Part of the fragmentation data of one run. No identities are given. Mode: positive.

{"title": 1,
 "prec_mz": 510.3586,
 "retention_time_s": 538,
 "peakList": [[90.9748, 56], [158.9647, 51], [160.9734, 41], [200.9525, 49], [226.9534, 43], [263.1064, 51], [291.2338, 55], [306.1811, 39], [306.8904, 58], [308.9349, 40], [317.0823, 37], [353.2188, 40], [356.9051, 53], [373.3013, 40], [375.0452, 42], [400.2447, 48], [408.1790, 18], [414.3661, 27], [439.1295, 33], [440.3648, 35], [441.3509, 43], [445.1176, 33], [449.7905, 32], [473.4081, 28], [507.3329, 100], [507.4001, 24], [508.3396, 35], [508.7144, 35]]}

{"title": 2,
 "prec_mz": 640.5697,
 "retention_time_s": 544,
 "peakList": [[121.0560, 34], [149.1322, 54], [226.9459, 55], [234.1174, 32], [249.1588, 54], [255.9310, 35], [262.2480, 34], [268.2641, 37], [278.9222, 38], [286.2847, 33], [295.1942, 36], [297.2065, 100], [298.2236, 32], [299.1970, 40], [303.8936, 35], [310.9385, 40], [367.0023, 38], [378.9048, 36], [383.2015, 32], [385.2787, 38], [398.9034, 33], [417.2904, 53], [457.1554, 36], [500.4746, 52], [588.8295, 32], [607.2991, 36], [638.5314, 79], [638.6552, 38]]}

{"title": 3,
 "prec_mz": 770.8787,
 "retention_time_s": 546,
 "peakList": [[106.9467, 14], [108.0879, 16], [133.0978, 15], [135.0057, 13], [181.1180, 13], [184.0713, 100], [193.1110, 12], [200.9450, 13], [226.9518, 62], [227.9551, 24], [288.0663, 13], [294.9399, 15], [341.0344, 13], [362.9212, 45], [375.2103, 14], [377.2562, 13], [381.3336, 15], [404.9255, 12], [418.3059, 14], [430.9184, 12], [439.2083, 12], [475.2579, 14], [490.3263, 12], [496.3335, 13], [566.8953, 15], [689.4794, 13], [705.8113, 12], [768.5823, 13]]}

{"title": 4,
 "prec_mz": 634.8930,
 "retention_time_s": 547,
 "peakList": [[90.9749, 7], [158.9647, 29], [216.9242, 10], [226.9504, 100], [227.9532, 19], [294.9395, 8], [296.2138, 10], [299.9212, 12], [303.2252, 8], [321.1640, 9], [323.1787, 10], [362.9250, 18], [363.8495, 10], [393.2013, 10], [420.9391, 16], [424.9131, 6], [453.3477, 7], [461.2379, 8], [500.7877, 7], [507.8446, 12], [569.4255, 9], [570.8654, 8], [629.8708, 10], [632.1054, 5], [632.5634, 8], [632.9313, 6], [633.1344, 7], [633.1440, 6]]}

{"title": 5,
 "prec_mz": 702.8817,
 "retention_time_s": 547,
 "peakList": [[158.9599, 10], [184.0794, 7], [205.0529, 7], [226.9520, 100], [227.9532, 20], [231.0979, 9], [243.9513, 8], [294.9442, 12], [300.9837, 8], [330.2435, 10], [352.9089, 9], [353.8853, 9], [362.9249, 24], [363.9330, 8], [383.8261, 7], [403.3088, 10], [404.8570, 8], [421.9033, 7], [430.9940, 7], [444.9628, 11], [450.8257, 7], [464.8995, 7], [472.8978, 7], [494.8243, 10], [624.8561, 7], [634.7902, 9], [656.8760, 13], [686.8138, 8]]}

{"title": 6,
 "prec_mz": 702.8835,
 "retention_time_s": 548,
 "peakList": [[158.9631, 12], [159.9684, 17], [200.9508, 12], [226.9539, 100], [227.9541, 18], [228.9528, 15], [243.9431, 11], [280.8987, 10], [294.9347, 18], [318.2226, 11], [323.2194, 11], [336.9623, 15], [345.9944, 11], [362.9256, 33], [362.9632, 13], [363.8586, 15], [382.9510, 16], [388.3247, 13], [388.3522, 10], [393.2937, 12], [430.9229, 36], [433.3002, 13], [473.3068, 15], [502.3141, 15], [699.4229, 13], [699.9862, 10], [700.5128, 11], [701.0239, 15]]}

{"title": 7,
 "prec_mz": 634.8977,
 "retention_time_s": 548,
 "peakList": [[123.9401, 11], [124.0465, 13], [132.9840, 11], [157.1017, 15], [158.9634, 34], [200.9564, 11], [226.9504, 100], [227.9618, 18], [228.9528, 10], [252.8792, 12], [277.1422, 13], [294.8773, 15], [294.9514, 13], [295.9480, 16], [307.1412, 15], [362.8609, 12], [362.9344, 14], [368.8792, 11], [387.0277, 11], [394.8978, 12], [426.2288, 17], [430.8677, 11], [552.8433, 15], [564.0978, 16], [577.4486, 16], [592.8633, 15], [632.3933, 11], [633.3646, 16]]}

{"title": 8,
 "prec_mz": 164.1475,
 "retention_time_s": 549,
 "peakList": [[108.0784, 9], [120.0816, 26], [122.0883, 13], [131.0747, 11], [132.0814, 16], [133.0897, 15], [134.0957, 49], [135.1040, 100], [136.1051, 28], [146.0988, 14], [147.1012, 14], [148.1151, 16], [149.1211, 15], [151.0620, 5]]}

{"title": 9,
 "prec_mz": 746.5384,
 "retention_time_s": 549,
 "peakList": [[107.9688, 36], [150.1291, 33], [200.9523, 50], [201.0441, 34], [208.9395, 29], [226.9542, 97], [259.9187, 32], [267.9726, 34], [310.9409, 37], [335.1858, 35], [336.9278, 100], [337.8546, 43], [404.9201, 70], [405.9290, 39], [446.8989, 30], [472.8959, 37], [488.1734, 32], [492.0020, 31], [502.8901, 30], [515.8888, 37], [566.8952, 39], [582.8898, 31], [592.8105, 31], [603.4648, 30], [615.4775, 37], [658.8344, 32], [682.5160, 31], [744.4533, 44]]}

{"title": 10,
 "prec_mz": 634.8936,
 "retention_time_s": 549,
 "peakList": [[158.9665, 35], [158.9933, 15], [160.1297, 11], [183.1204, 13], [200.9538, 10], [216.9253, 13], [226.9523, 100], [243.1296, 15], [265.9598, 11], [280.8856, 15], [291.1507, 15], [294.9417, 13], [354.2804, 11], [359.2686, 14], [362.9294, 14], [371.1919, 10], [413.9070, 14], [429.3575, 13], [436.8748, 16], [489.9206, 14], [525.8266, 19], [534.7817, 12], [536.2646, 13], [570.8635, 10], [598.9170, 18], [618.8741, 15], [620.8114, 12], [633.1749, 14]]}

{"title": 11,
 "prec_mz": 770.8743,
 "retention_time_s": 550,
 "peakList": [[109.1008, 15], [158.9647, 45], [183.0611, 13], [184.0747, 62], [185.0808, 13], [186.0758, 13], [197.0738, 15], [197.1185, 11], [217.1833, 14], [226.9516, 100], [228.9560, 16], [242.9341, 18], [245.9336, 21], [294.9417, 18], [308.2307, 12], [362.9202, 25], [411.1866, 16], [430.9167, 18], [432.9320, 12], [498.9174, 11], [554.8390, 12], [633.8060, 12], [642.5136, 21], [693.8713, 15], [704.5171, 14], [705.4894, 12], [755.5664, 11], [767.4729, 11]]}

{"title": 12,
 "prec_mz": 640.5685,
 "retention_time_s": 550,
 "peakList": [[91.0624, 33], [105.0682, 33], [108.0884, 25], [111.1136, 26], [144.1039, 28], [157.1163, 29], [177.1607, 25], [195.1666, 24], [200.9503, 76], [226.9498, 36], [243.9394, 27], [248.1349, 24], [254.1778, 28], [262.2525, 27], [266.0044, 25], [267.2705, 47], [269.1818, 26], [277.1879, 24], [297.2094, 100], [299.9735, 30], [340.9149, 24], [341.2273, 28], [356.2748, 40], [428.3176, 27], [526.0623, 30], [582.4749, 26], [638.3289, 24], [638.5203, 37]]}

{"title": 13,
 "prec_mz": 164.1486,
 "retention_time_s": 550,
 "peakList": [[94.0724, 10], [105.0601, 8], [116.0640, 17], [119.0686, 13], [120.0813, 33], [120.9886, 13], [121.0831, 9], [132.0764, 14], [134.0957, 84], [135.1028, 100], [136.1070, 11], [137.1562, 11], [145.9637, 9], [146.8137, 4], [148.1082, 16], [149.1192, 42], [150.0457, 5], [150.1262, 15]]}

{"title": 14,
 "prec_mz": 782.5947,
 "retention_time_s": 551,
 "peakList": [[104.1075, 9], [140.0663, 8], [158.9552, 6], [184.0733, 100], [193.0816, 7], [226.9531, 10], [270.9806, 6], [304.9019, 6], [353.2573, 6], [356.9062, 6], [393.3069, 6], [440.9051, 8], [446.9011, 6], [472.9074, 8], [501.2742, 6], [514.8979, 6], [542.9199, 6], [547.3761, 7], [608.8724, 8], [626.7691, 6], [634.6410, 9], [716.8393, 7], [723.3815, 6], [738.5547, 6], [764.5629, 28], [765.4318, 6], [765.5529, 6], [766.5790, 10]]}

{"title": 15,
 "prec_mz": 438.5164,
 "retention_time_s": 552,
 "peakList": [[162.9388, 53], [173.0755, 48], [185.1176, 59], [186.2155, 67], [193.0755, 100], [196.0012, 40], [214.2599, 67], [242.2842, 56], [267.1669, 62], [270.3167, 81], [271.3141, 69], [293.1355, 64], [309.1624, 53], [311.1953, 71], [319.1553, 60], [343.1407, 45], [366.1761, 69], [380.2354, 40], [431.7997, 41]]}

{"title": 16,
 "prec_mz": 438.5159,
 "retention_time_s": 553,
 "peakList": [[123.0395, 33], [214.2594, 29], [242.2828, 24], [249.9278, 16], [268.2908, 21], [270.3185, 100], [271.3178, 18], [279.1227, 15], [284.3068, 20], [303.2011, 14], [310.1890, 35], [315.2180, 18], [316.6719, 15], [320.7292, 9], [320.8896, 10], [321.0786, 21], [419.2955, 15], [436.4902, 21]]}

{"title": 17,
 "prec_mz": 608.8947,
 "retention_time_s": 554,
 "peakList": [[83.0553, 14], [126.0199, 14], [158.9650, 13], [200.9510, 100], [218.1043, 14], [218.9663, 18], [226.9569, 15], [243.9453, 19], [249.1576, 12], [268.9496, 18], [271.9837, 13], [280.8976, 12], [291.8970, 22], [294.1420, 12], [310.9396, 16], [324.1420, 13], [335.2354, 12], [336.9266, 12], [337.9409, 26], [393.2884, 14], [452.3951, 18], [463.2964, 12], [472.9977, 13], [475.2554, 21], [513.8815, 14], [547.2776, 15], [577.8435, 17], [607.3936, 12]]}

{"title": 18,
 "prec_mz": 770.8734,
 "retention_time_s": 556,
 "peakList": [[107.9683, 13], [125.0010, 19], [140.9555, 14], [158.9600, 17], [184.0730, 27], [200.9501, 12], [202.0886, 13], [226.9513, 100], [280.9010, 14], [294.9388, 28], [321.1322, 14], [345.1571, 14], [362.9272, 28], [365.9368, 13], [394.3006, 12], [398.1659, 17], [402.9255, 12], [404.3169, 15], [410.8539, 12], [413.2630, 22], [414.2615, 22], [430.9177, 36], [456.8336, 13], [540.3348, 16], [556.8636, 15], [634.3345, 12], [640.8371, 18], [662.8168, 13]]}

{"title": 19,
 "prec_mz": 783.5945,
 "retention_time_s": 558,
 "peakList": [[158.9615, 14], [184.0735, 31], [185.0684, 8], [226.9452, 14], [255.1229, 7], [268.9682, 10], [301.1370, 9], [307.2261, 8], [309.1547, 7], [372.8893, 8], [378.9163, 9], [379.1681, 8], [381.9907, 9], [393.2961, 100], [394.3000, 58], [395.3070, 10], [400.8533, 9], [413.2654, 92], [414.2706, 19], [416.5111, 7], [425.8969, 8], [443.2796, 8], [460.2923, 9], [462.9262, 10], [578.1714, 9], [582.8513, 8], [645.4981, 9], [764.5657, 11]]}

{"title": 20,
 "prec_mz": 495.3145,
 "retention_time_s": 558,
 "peakList": [[90.9727, 37], [107.9761, 38], [123.1141, 37], [158.9622, 100], [181.0457, 42], [220.9341, 28], [221.1590, 27], [222.9057, 32], [225.9138, 23], [226.9506, 74], [249.1535, 23], [249.1818, 24], [251.0860, 31], [263.1252, 24], [312.8715, 26], [318.8063, 22], [339.8667, 24], [353.1919, 40], [357.1413, 33], [358.2629, 41], [359.1412, 36], [360.1564, 35], [364.1407, 35], [385.2376, 24], [394.2899, 38], [408.7976, 29], [428.2371, 60], [455.3570, 26]]}

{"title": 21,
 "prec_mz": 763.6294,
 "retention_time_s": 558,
 "peakList": [[135.0080, 9], [174.9496, 8], [184.0717, 16], [200.9507, 8], [218.9169, 8], [226.9511, 31], [242.9414, 12], [285.9221, 8], [336.9336, 18], [339.1479, 8], [352.8853, 8], [353.9142, 10], [354.9003, 10], [373.3083, 9], [393.2395, 13], [393.2967, 100], [394.3062, 52], [395.2723, 10], [395.3156, 11], [423.8049, 8], [429.2384, 10], [514.8996, 13], [555.7395, 12], [556.8895, 10], [573.8583, 8], [707.5042, 9], [736.8536, 8], [761.5809, 8]]}

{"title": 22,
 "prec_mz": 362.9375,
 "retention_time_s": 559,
 "peakList": [[158.9615, 93], [159.9675, 20], [226.9541, 100], [232.0608, 26], [294.9392, 21], [303.1209, 29], [303.2110, 15], [319.8988, 32], [347.1708, 18], [349.0125, 14], [354.1471, 13], [360.3461, 17], [361.1777, 25], [361.2481, 20]]}

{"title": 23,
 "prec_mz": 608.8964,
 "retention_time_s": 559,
 "peakList": [[132.9833, 13], [158.9648, 13], [166.9799, 14], [200.9539, 100], [202.9634, 14], [213.1651, 15], [220.0924, 12], [226.9522, 22], [232.9104, 12], [234.1147, 16], [235.1329, 12], [251.0866, 13], [252.9633, 11], [253.1248, 13], [263.1291, 10], [268.9623, 11], [303.1556, 12], [310.9180, 10], [336.9291, 33], [340.9249, 10], [378.9055, 15], [381.1790, 11], [385.2424, 11], [393.3114, 13], [465.3025, 15], [544.8677, 11], [606.4432, 13], [607.2581, 11]]}

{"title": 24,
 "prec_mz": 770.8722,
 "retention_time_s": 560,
 "peakList": [[158.9604, 32], [174.9579, 18], [184.0743, 40], [200.9497, 20], [226.9513, 100], [227.9680, 24], [260.9449, 14], [294.9377, 17], [362.9300, 39], [367.1135, 15], [379.1535, 17], [381.2956, 16], [397.1730, 17], [401.3325, 18], [407.9539, 15], [413.2695, 44], [413.7790, 14], [414.2744, 14], [415.2620, 13], [430.9153, 32], [431.2250, 14], [432.8589, 13], [440.4944, 13], [507.4630, 14], [592.8699, 14], [634.4687, 13], [728.7742, 15], [766.7958, 14]]}

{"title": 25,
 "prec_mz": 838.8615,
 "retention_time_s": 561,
 "peakList": [[158.9609, 11], [226.9542, 21], [228.9461, 12], [256.9583, 15], [265.9652, 18], [270.9706, 16], [294.9399, 32], [296.9476, 12], [329.2284, 14], [362.9271, 27], [363.9296, 13], [364.0055, 18], [364.9250, 15], [420.8620, 16], [425.8741, 14], [427.8725, 12], [430.9156, 100], [431.9163, 15], [444.3213, 12], [467.3578, 15], [481.2661, 12], [483.9111, 15], [498.9027, 35], [499.9023, 18], [505.8827, 18], [634.7709, 13], [720.9261, 14], [836.4600, 15]]}

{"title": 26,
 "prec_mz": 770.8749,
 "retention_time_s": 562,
 "peakList": [[98.9818, 17], [158.9622, 20], [184.0724, 28], [185.0703, 16], [200.9487, 19], [226.9509, 100], [294.9438, 27], [335.2539, 14], [345.9046, 15], [362.9237, 59], [364.9251, 18], [371.1484, 17], [378.9181, 18], [399.2211, 18], [413.2766, 19], [414.2758, 14], [430.9082, 15], [430.9657, 19], [434.8954, 13], [462.8942, 17], [499.9026, 13], [501.8311, 16], [517.3979, 14], [567.4099, 15], [582.8589, 16], [586.8633, 24], [705.4499, 14], [767.4812, 16]]}

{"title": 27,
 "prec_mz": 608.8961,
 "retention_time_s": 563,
 "peakList": [[106.9469, 15], [158.9652, 21], [178.1045, 16], [186.1154, 16], [200.9518, 100], [202.9578, 13], [211.0898, 13], [218.9189, 12], [226.9557, 14], [249.1415, 13], [251.0993, 16], [251.1276, 14], [263.1324, 14], [268.9460, 12], [282.2731, 11], [320.8643, 12], [324.1487, 13], [336.9199, 14], [337.9258, 14], [365.1600, 12], [365.1866, 14], [405.8464, 12], [453.2287, 14], [462.8803, 11], [545.4161, 11], [576.4036, 18], [583.3814, 13], [605.4233, 21]]}

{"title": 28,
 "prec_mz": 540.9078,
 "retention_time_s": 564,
 "peakList": [[134.9991, 13], [149.0426, 12], [158.9624, 16], [184.8929, 10], [200.1099, 13], [200.9515, 100], [201.9582, 14], [202.9478, 15], [226.9528, 18], [237.1054, 10], [243.9418, 8], [260.8871, 18], [265.9550, 11], [266.8775, 11], [268.9427, 11], [282.3099, 7], [311.2937, 15], [336.9204, 11], [415.2499, 14], [415.8706, 15], [418.8448, 10], [435.2016, 8], [470.3475, 8], [491.1299, 12], [520.3160, 12], [521.5834, 9], [524.2958, 9], [538.5914, 10]]}

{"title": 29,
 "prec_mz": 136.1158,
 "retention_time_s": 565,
 "peakList": [[93.0673, 9], [96.0826, 8], [103.0540, 9], [105.0535, 9], [106.0660, 45], [107.0690, 19], [117.0521, 7], [118.0663, 10], [120.0795, 70], [120.1000, 10], [120.8789, 4], [121.0877, 100], [122.0304, 5], [122.0923, 18], [122.9004, 4], [133.0890, 9], [134.0968, 35]]}

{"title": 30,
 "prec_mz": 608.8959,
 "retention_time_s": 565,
 "peakList": [[129.9871, 8], [157.0860, 9], [158.9644, 13], [167.1010, 9], [200.9511, 100], [202.9551, 7], [226.9536, 8], [235.1270, 12], [251.1088, 9], [265.9518, 9], [268.9396, 11], [268.9624, 7], [269.9687, 11], [270.9813, 10], [336.9248, 30], [357.1423, 8], [366.9117, 9], [378.9153, 8], [406.8616, 7], [425.8284, 7], [439.5136, 10], [451.3243, 7], [474.2186, 10], [483.1884, 8], [494.3373, 9], [508.7553, 7], [584.8342, 10], [606.4178, 10]]}

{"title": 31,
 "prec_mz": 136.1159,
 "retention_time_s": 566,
 "peakList": [[91.0545, 11], [92.0489, 5], [93.0676, 5], [94.0658, 8], [96.0810, 5], [106.0645, 28], [107.0749, 20], [115.0543, 9], [117.0611, 4], [119.0748, 8], [120.0802, 66], [120.9997, 5], [121.0881, 100], [122.0890, 17], [125.0814, 7], [132.0778, 13], [133.8436, 7], [134.0950, 24]]}

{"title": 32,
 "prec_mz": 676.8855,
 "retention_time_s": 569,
 "peakList": [[104.9863, 14], [123.0440, 18], [158.9583, 18], [200.9518, 100], [226.9504, 35], [229.0932, 13], [264.9303, 16], [265.9679, 15], [266.9652, 15], [268.9425, 31], [270.9724, 14], [271.0093, 14], [281.9054, 14], [310.9496, 13], [318.8639, 13], [336.8510, 15], [336.9230, 63], [339.1011, 16], [367.8957, 15], [404.9146, 15], [461.2246, 13], [467.1847, 13], [472.8985, 15], [473.2654, 13], [489.4156, 13], [541.4216, 16], [617.4750, 18], [659.5560, 19]]}

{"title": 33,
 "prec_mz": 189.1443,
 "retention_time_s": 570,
 "peakList": [[121.0914, 8], [134.0943, 100], [135.0987, 12], [137.0745, 7], [143.0877, 16], [148.1161, 14], [149.1205, 25], [150.1174, 16], [159.0956, 22], [160.0861, 7], [173.1055, 21], [174.1221, 17], [175.1161, 20], [189.1416, 17]]}

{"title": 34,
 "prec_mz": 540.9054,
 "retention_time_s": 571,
 "peakList": [[90.9769, 13], [135.0016, 15], [144.0750, 17], [181.0785, 14], [199.0362, 6], [200.9532, 100], [201.9641, 7], [203.1056, 17], [219.1372, 13], [226.9569, 10], [281.1245, 11], [288.9226, 12], [295.2216, 11], [313.8697, 10], [320.8540, 9], [336.9329, 12], [347.9727, 12], [349.2659, 11], [364.8222, 14], [366.8892, 16], [368.3392, 16], [406.1919, 15], [407.3077, 6], [422.2634, 11], [443.3735, 13], [486.4271, 18], [499.1949, 6], [525.7831, 11]]}

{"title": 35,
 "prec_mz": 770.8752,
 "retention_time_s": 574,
 "peakList": [[158.9594, 11], [160.9733, 8], [184.0733, 32], [185.2013, 8], [216.9209, 7], [226.9495, 100], [226.9789, 13], [227.9501, 10], [294.9394, 22], [305.1962, 9], [325.1273, 9], [362.9280, 49], [363.9322, 9], [416.8690, 8], [420.8811, 11], [430.8609, 13], [430.9168, 49], [432.8419, 10], [434.8316, 9], [498.9030, 18], [520.7876, 9], [521.8646, 8], [542.8992, 12], [559.5374, 10], [650.8646, 8], [699.4659, 7], [723.8069, 8], [768.6036, 17]]}

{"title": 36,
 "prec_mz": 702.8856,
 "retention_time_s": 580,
 "peakList": [[158.9587, 8], [198.0799, 7], [200.9510, 7], [226.9523, 100], [227.0887, 6], [281.1812, 5], [292.9145, 5], [294.9397, 12], [296.8686, 6], [319.9705, 6], [337.1035, 6], [362.9265, 26], [430.9099, 15], [443.9561, 8], [498.8880, 5], [540.8714, 6], [547.3613, 5], [556.0793, 9], [557.4788, 5], [582.9015, 5], [603.4963, 6], [627.8598, 8], [632.8514, 6], [633.4123, 7], [661.8179, 7], [662.7603, 6], [699.4413, 8], [701.3837, 6]]}

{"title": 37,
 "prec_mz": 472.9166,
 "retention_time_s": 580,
 "peakList": [[184.8878, 7], [200.9521, 100], [201.9500, 9], [203.0318, 4], [203.0686, 8], [211.1363, 13], [226.9508, 13], [255.1143, 15], [267.2226, 9], [268.9431, 13], [270.9765, 10], [317.2033, 7], [336.9184, 8], [339.1895, 9], [341.2341, 5], [349.9467, 7], [363.1970, 5], [374.3216, 4], [405.3018, 9], [407.2755, 6], [429.3177, 8], [434.2726, 9], [470.3972, 12], [471.1165, 9], [471.2605, 8], [471.3388, 12], [471.3749, 19]]}

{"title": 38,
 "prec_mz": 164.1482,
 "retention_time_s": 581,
 "peakList": [[92.0522, 10], [93.0651, 8], [95.0551, 8], [106.0663, 8], [107.0723, 9], [107.0887, 7], [120.0801, 20], [121.0887, 14], [122.0916, 6], [132.0780, 7], [133.0863, 6], [134.0964, 69], [135.1028, 100], [135.1306, 7], [136.1059, 8], [137.1136, 6], [137.1462, 4], [138.0917, 7], [146.0952, 25], [147.0855, 6], [148.1120, 14], [149.1215, 9], [150.1254, 6], [162.1088, 5]]}

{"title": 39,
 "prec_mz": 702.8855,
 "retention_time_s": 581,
 "peakList": [[107.9617, 8], [158.9624, 10], [226.9513, 100], [227.9521, 19], [228.9511, 6], [239.0917, 5], [265.9576, 8], [294.9348, 10], [295.9355, 5], [311.9218, 6], [362.9243, 39], [365.1972, 6], [430.9094, 7], [431.3397, 5], [451.1328, 6], [475.7744, 6], [505.2853, 6], [549.9932, 6], [565.1055, 6], [572.8576, 6], [586.8509, 6], [615.8723, 6], [624.8541, 9], [635.2947, 5], [644.5327, 8], [667.2022, 7], [686.8638, 6], [699.4847, 7]]}

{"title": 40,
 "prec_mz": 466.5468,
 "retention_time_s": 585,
 "peakList": [[111.0819, 83], [121.0650, 39], [129.9922, 81], [158.9622, 78], [175.9492, 39], [195.0690, 49], [195.0968, 100], [200.9499, 83], [218.0953, 74], [220.0541, 44], [221.9713, 53], [226.9536, 68], [228.9548, 72], [240.2694, 22], [242.9359, 57], [263.1647, 46], [308.6973, 64], [345.2047, 67], [351.1090, 58], [351.1575, 51], [351.3253, 74], [385.1918, 67], [463.0860, 32], [464.2044, 81], [464.2991, 75], [464.5067, 46]]}

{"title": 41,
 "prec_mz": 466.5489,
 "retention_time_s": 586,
 "peakList": [[107.9657, 74], [140.9548, 51], [200.9519, 69], [214.2525, 97], [216.9175, 26], [226.9558, 100], [230.9397, 84], [235.2878, 48], [236.1464, 69], [321.1627, 75], [322.8519, 59], [329.2195, 48], [329.2664, 87], [332.2307, 52], [349.1898, 54], [357.1297, 66], [361.8123, 36], [407.7276, 31], [449.2913, 69], [455.7474, 64], [462.4079, 30], [463.7655, 49], [464.3185, 85], [464.5267, 80]]}

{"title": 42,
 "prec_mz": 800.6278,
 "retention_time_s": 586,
 "peakList": [[104.1008, 43], [158.9624, 36], [184.0760, 33], [200.9491, 32], [226.9457, 100], [226.9678, 46], [259.9195, 42], [265.9573, 37], [270.9785, 33], [310.9346, 30], [327.9208, 32], [335.1500, 34], [350.2803, 32], [362.9269, 34], [378.9043, 38], [381.2827, 34], [395.8860, 38], [411.3039, 30], [431.1658, 32], [431.3766, 40], [462.8573, 41], [489.8897, 36], [518.7992, 36], [592.1849, 37], [625.8688, 34], [666.7493, 35], [761.0617, 41], [797.5042, 37]]}

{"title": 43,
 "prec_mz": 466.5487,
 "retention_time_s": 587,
 "peakList": [[123.0405, 44], [129.9905, 45], [152.9959, 41], [158.9609, 100], [182.0824, 36], [215.2547, 31], [221.1162, 40], [226.9446, 49], [241.2770, 48], [242.2815, 35], [243.2936, 32], [243.9460, 44], [253.1005, 32], [265.9559, 39], [273.1737, 48], [279.1564, 35], [307.1859, 48], [322.2462, 42], [336.2530, 45], [355.7939, 33], [384.0214, 37], [393.1897, 34], [423.2248, 43], [427.3495, 43], [428.9225, 49], [463.8831, 33], [464.2859, 36], [464.5048, 45]]}

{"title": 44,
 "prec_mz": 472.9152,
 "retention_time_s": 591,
 "peakList": [[134.9990, 24], [153.0932, 6], [158.9621, 14], [200.9519, 100], [205.1439, 5], [209.1194, 19], [218.1921, 6], [226.9522, 16], [251.0897, 8], [270.9699, 8], [281.1073, 12], [292.8935, 9], [335.1218, 8], [336.9247, 13], [353.9935, 10], [373.3360, 13], [378.9248, 7], [394.1999, 9], [405.9184, 6], [413.2528, 9], [430.3037, 11], [435.3426, 5], [471.2844, 11], [471.3179, 12], [471.3260, 9], [471.3708, 21]]}

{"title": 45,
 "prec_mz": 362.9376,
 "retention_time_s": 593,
 "peakList": [[100.9317, 23], [102.9168, 14], [158.9634, 100], [159.8771, 11], [159.9677, 24], [161.0166, 21], [219.1400, 11], [226.9521, 64], [227.0287, 21], [230.0554, 20], [232.0585, 21], [240.0536, 20], [251.0838, 17], [307.2202, 14], [347.2157, 21], [361.2349, 15]]}

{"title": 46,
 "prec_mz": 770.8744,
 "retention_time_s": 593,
 "peakList": [[107.9641, 7], [158.9617, 13], [174.9344, 9], [176.9353, 9], [184.0714, 17], [200.9556, 8], [226.9510, 100], [227.9683, 7], [235.1302, 8], [294.9386, 25], [312.9289, 10], [321.8707, 9], [350.1664, 10], [352.1841, 8], [352.8865, 8], [362.9247, 46], [363.9317, 8], [388.8450, 11], [430.9154, 55], [431.9208, 8], [466.0160, 9], [470.3307, 9], [472.8590, 8], [489.8892, 13], [586.8674, 8], [646.5120, 8], [655.8415, 10], [767.6843, 9]]}

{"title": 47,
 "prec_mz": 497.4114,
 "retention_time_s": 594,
 "peakList": [[145.0243, 7], [158.9628, 100], [158.9970, 10], [159.0522, 4], [167.0104, 7], [193.0856, 9], [204.9240, 5], [226.9521, 42], [226.9889, 7], [262.8896, 6], [264.1270, 7], [294.1545, 7], [294.9401, 5], [298.9181, 6], [328.8876, 9], [343.2542, 9], [359.1751, 8], [365.8097, 6], [387.1696, 6], [413.2762, 7], [423.3093, 8], [426.8010, 6], [451.3906, 6], [455.3051, 9], [474.4946, 4], [493.0844, 4], [495.3763, 5], [495.5800, 4]]}

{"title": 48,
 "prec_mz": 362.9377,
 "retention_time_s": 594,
 "peakList": [[90.9807, 19], [104.9820, 6], [149.1151, 23], [158.0599, 9], [158.9623, 100], [159.0271, 12], [159.0899, 9], [159.1150, 6], [167.1056, 10], [221.0110, 14], [226.9518, 24], [227.9464, 9], [230.0697, 28], [240.0528, 17], [268.3093, 17], [287.2056, 12], [295.1110, 14], [295.1486, 8], [303.1479, 13], [305.1332, 10], [307.2575, 5], [320.3182, 10], [358.6510, 6], [361.2109, 11]]}

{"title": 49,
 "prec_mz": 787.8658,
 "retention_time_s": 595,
 "peakList": [[158.9672, 17], [184.0730, 24], [226.9496, 100], [239.9633, 14], [242.9235, 30], [244.9836, 16], [274.1103, 18], [280.1133, 13], [294.9401, 13], [311.9263, 14], [359.1562, 15], [362.9221, 37], [376.8929, 13], [378.9110, 24], [379.9240, 27], [430.9118, 18], [431.9227, 13], [432.9118, 17], [446.8857, 13], [447.9051, 29], [489.8945, 15], [515.8393, 16], [515.8890, 26], [531.8909, 17], [551.9551, 16], [580.8159, 15], [582.8753, 15], [684.8415, 17]]}

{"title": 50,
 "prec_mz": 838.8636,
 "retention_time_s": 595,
 "peakList": [[159.9648, 14], [184.0709, 12], [226.9513, 68], [227.9437, 11], [265.9676, 11], [266.9486, 11], [284.9204, 13], [292.9818, 10], [294.9399, 31], [295.9392, 12], [307.9699, 11], [328.9169, 10], [362.9283, 60], [363.9284, 17], [364.9238, 13], [375.2183, 13], [401.2961, 12], [430.9073, 100], [430.9683, 10], [434.8419, 11], [436.8591, 10], [437.1794, 10], [467.5412, 13], [498.8989, 23], [566.8651, 10], [634.8790, 11], [725.5801, 10], [829.9830, 11]]}

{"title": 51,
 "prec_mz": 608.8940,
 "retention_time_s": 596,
 "peakList": [[107.9659, 14], [123.1209, 10], [133.9811, 15], [174.9419, 12], [178.0883, 14], [200.9521, 100], [203.0624, 15], [226.9497, 17], [228.1390, 10], [250.1789, 12], [265.9708, 10], [266.9129, 9], [266.9649, 11], [268.9401, 15], [270.9795, 27], [271.1106, 12], [291.8860, 13], [336.9270, 17], [336.9638, 12], [368.9074, 15], [371.9295, 13], [377.2411, 10], [424.8630, 14], [446.8867, 14], [446.9245, 11], [576.4076, 11], [601.4577, 11], [607.2659, 11]]}

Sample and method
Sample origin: Acropora yongei
Instrument: maXis
Study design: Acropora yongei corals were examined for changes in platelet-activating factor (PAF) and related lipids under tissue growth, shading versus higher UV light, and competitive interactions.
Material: coral tissue extract
Method: C18 UPLC, positive ESI, maXis Q-TOF
Extract: 70% methanol
Project: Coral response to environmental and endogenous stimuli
